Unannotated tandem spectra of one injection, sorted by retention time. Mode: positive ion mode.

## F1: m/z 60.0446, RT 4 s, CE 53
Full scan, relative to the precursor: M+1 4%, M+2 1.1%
60.0448,1.000 60.0812,0.203

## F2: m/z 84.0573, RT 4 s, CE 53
56.0499,1.000 68.9733,0.360

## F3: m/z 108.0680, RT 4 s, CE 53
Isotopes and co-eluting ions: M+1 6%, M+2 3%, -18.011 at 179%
51.2907,0.912 59.1007,0.886 63.7349,0.976
72.2287,1.000 95.5247,0.966

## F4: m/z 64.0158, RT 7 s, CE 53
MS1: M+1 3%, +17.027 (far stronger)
55.4654,1.000

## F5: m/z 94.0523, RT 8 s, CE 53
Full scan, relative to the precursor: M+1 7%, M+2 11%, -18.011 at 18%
57.3271,0.771 63.6380,0.750 85.8302,1.000

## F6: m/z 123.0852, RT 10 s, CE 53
80.0497,0.220 120.8843,0.113 123.0859,1.000

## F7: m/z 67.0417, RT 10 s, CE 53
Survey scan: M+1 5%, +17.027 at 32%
66.0342,1.000 67.0295,0.509 67.3297,0.294

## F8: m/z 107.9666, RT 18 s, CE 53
53.4685,0.761 62.1364,0.999 67.6622,0.847
71.9185,1.000 100.5816,0.993 104.7457,0.955

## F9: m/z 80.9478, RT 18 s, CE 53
53.9979,0.117 54.0344,1.000 56.7754,0.051
61.5516,0.070

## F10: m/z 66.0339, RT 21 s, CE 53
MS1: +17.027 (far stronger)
55.8720,0.107 66.0342,1.000

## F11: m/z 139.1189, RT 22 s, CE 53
55.3730,0.951 68.8868,0.934 72.4815,1.000
72.9972,0.875 105.9839,0.872 115.2764,0.841
121.4056,0.956

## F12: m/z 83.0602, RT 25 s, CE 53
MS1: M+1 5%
65.0986,0.821 83.0604,1.000

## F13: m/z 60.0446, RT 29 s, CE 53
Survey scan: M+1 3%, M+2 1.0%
50.4369,0.015 60.0448,1.000

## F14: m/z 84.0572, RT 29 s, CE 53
56.0500,1.000 69.3661,0.353

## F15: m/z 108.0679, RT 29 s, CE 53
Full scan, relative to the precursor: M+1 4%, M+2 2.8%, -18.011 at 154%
61.9926,0.975 83.9372,1.000 103.1484,0.935

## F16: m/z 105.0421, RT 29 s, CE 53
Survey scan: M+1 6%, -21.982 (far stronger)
103.5116,1.000

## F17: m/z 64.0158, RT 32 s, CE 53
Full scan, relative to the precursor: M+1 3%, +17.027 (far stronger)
50.0375,0.781 50.4451,0.706 51.2794,0.695
51.2820,0.700 51.7856,0.694 52.3127,0.736
53.6497,0.733 54.5544,0.757 55.4714,0.740
56.4140,0.829 58.1631,0.691 58.7898,0.756
58.9448,0.758 59.5174,0.718 61.1690,0.834
62.2668,0.748 64.0185,1.000

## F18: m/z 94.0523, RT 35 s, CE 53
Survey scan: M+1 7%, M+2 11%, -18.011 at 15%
54.0344,1.000 64.9922,0.603 79.9909,0.921
82.9758,0.693

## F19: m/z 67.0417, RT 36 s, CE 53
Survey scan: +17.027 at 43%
56.7780,0.943 61.0021,1.000

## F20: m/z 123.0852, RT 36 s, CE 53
56.9253,0.104 80.0497,0.260 92.0614,0.113
95.0607,0.157 123.0859,1.000

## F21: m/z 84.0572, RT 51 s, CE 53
53.6841,0.349 56.0499,1.000 62.3785,0.348
67.3286,0.408

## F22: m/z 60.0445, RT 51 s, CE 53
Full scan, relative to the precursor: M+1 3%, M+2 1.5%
50.6530,0.017 53.6688,0.017 60.0448,1.000

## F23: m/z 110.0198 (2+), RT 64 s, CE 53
54.4022,0.665 59.4902,0.883 59.6742,0.749
61.8510,0.775 118.8198,0.908 125.1837,1.000

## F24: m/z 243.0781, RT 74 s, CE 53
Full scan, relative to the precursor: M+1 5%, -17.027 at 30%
116.0581,0.591 131.1702,0.340 142.0741,1.000
143.0817,0.890 166.0329,0.379 208.0439,0.464
226.0536,0.552

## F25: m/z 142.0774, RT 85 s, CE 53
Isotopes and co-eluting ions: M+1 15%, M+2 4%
115.0546,0.743 116.0574,0.120 142.0786,1.000

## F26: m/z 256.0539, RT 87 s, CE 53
58.0291,0.604 103.8491,0.726 127.0130,1.000
131.0087,0.631 133.8596,0.607 141.0033,0.656
169.1230,0.665

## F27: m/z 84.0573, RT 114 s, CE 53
51.9770,0.357 56.0500,1.000 70.9410,0.414

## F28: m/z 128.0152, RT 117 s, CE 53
69.0877,0.156 78.0467,0.407 90.0420,0.530
91.0500,0.186 91.9492,0.169 102.0466,0.580
112.9090,0.132 128.0161,1.000

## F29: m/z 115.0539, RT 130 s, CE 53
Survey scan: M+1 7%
70.0651,0.116 79.0214,0.093 89.0392,0.104
91.9503,0.242 115.0548,1.000

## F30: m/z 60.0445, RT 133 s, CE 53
60.0449,1.000 60.0812,0.183

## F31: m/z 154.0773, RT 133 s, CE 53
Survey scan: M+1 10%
63.9736,0.137 75.0227,0.154 128.0625,0.194
152.0625,0.715 154.0780,1.000

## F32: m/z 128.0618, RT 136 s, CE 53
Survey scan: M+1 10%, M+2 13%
90.0420,0.066 102.0469,0.051 128.0625,1.000

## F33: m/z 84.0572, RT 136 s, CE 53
56.0501,1.000 57.4201,0.395 70.7851,0.391

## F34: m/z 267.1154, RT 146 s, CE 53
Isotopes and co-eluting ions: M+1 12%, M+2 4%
91.0546,0.405 95.0492,0.518 103.0547,0.893
104.0581,0.896 106.0736,0.382 106.9893,0.360
120.0812,0.496 121.0846,0.528 127.0123,0.652
128.0162,1.000 131.0685,0.473 132.0685,0.460
132.8224,0.302 147.0921,0.842 148.0956,0.979
237.9575,0.347

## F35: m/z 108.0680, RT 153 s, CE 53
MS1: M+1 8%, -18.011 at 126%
53.5886,0.781 64.9058,0.915 65.1651,0.885
92.5362,0.976 97.1690,0.894 100.5249,0.992
104.4311,1.000

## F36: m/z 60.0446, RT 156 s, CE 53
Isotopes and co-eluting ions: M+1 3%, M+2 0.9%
54.3369,0.012 60.0448,1.000

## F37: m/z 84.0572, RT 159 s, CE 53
56.0499,1.000 68.0488,0.390 68.9553,0.425

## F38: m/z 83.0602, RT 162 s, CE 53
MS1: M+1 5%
56.0500,1.000

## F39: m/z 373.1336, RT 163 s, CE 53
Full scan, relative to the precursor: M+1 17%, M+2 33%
53.9822,0.613 54.4949,0.741 83.4562,0.709
97.5250,0.778 125.0160,1.000 149.6305,0.819
236.4532,0.837 256.4550,0.897

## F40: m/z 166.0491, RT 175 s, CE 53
59.0626,0.148 61.0021,0.127 63.0233,0.042
65.0389,0.026 72.9842,0.026 74.9999,0.010
89.0389,0.304 90.0003,0.015 90.0467,0.127
98.9999,0.165 101.0333,0.023 108.0110,0.010
119.0571,0.011 125.0157,1.000 148.0412,0.011
166.0505,0.013

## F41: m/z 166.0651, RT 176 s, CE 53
59.0626,0.157 61.0022,0.140 63.0233,0.047
65.0390,0.027 72.9842,0.027 74.9998,0.010
89.0389,0.310 90.0003,0.021 90.0467,0.113
99.0000,0.174 101.0334,0.023 108.0110,0.012
119.0570,0.013 125.0158,1.000 148.0408,0.010
166.0648,0.026

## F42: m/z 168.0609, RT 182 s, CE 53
59.0626,0.041 62.9979,0.034 63.0233,0.038
65.0389,0.025 66.0467,0.013 74.9813,0.026
76.9967,0.012 89.0388,0.311 90.0467,0.125
100.9970,0.177 127.0127,1.000 145.0652,0.010
155.0611,0.011

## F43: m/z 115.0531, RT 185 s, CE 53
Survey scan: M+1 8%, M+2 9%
65.0391,0.060 89.0389,0.190 91.9483,0.137
91.9543,0.110 107.9980,0.064 115.0546,1.000

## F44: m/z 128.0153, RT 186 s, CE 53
77.0164,0.094 78.0467,0.388 90.0422,0.314
91.0501,0.114 102.0004,0.144 102.0467,0.587
128.0162,1.000

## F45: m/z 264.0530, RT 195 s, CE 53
51.5732,0.646 83.3797,0.711 91.9492,1.000
102.5504,0.864 180.9873,0.767

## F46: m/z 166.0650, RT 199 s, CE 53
59.0626,0.034 61.0022,0.032 63.0233,0.042
65.0390,0.020 66.0468,0.010 72.9842,0.024
74.9999,0.011 89.0389,0.288 90.0467,0.114
98.9999,0.162 125.0157,1.000

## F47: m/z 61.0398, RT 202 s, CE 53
50.0009,0.005 61.0401,1.000

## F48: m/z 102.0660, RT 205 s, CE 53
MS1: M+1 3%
61.0401,1.000

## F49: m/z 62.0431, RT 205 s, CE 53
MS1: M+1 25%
57.7520,0.012 57.9469,0.012 62.0435,1.000

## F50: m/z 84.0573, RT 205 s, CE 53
56.0500,1.000 59.9771,0.339 74.0969,0.535

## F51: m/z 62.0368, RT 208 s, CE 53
62.0371,0.617 62.0435,1.000

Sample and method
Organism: Rattus norvegicus
MS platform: Thermo Q Exactive Orbitrap
Study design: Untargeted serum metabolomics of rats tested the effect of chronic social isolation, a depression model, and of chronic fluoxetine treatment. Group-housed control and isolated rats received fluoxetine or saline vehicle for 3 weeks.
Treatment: vehicle (saline)
Material: serum
Health: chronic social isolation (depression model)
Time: 3 weeks treatment
Sample: group: Chronic social isolation
Data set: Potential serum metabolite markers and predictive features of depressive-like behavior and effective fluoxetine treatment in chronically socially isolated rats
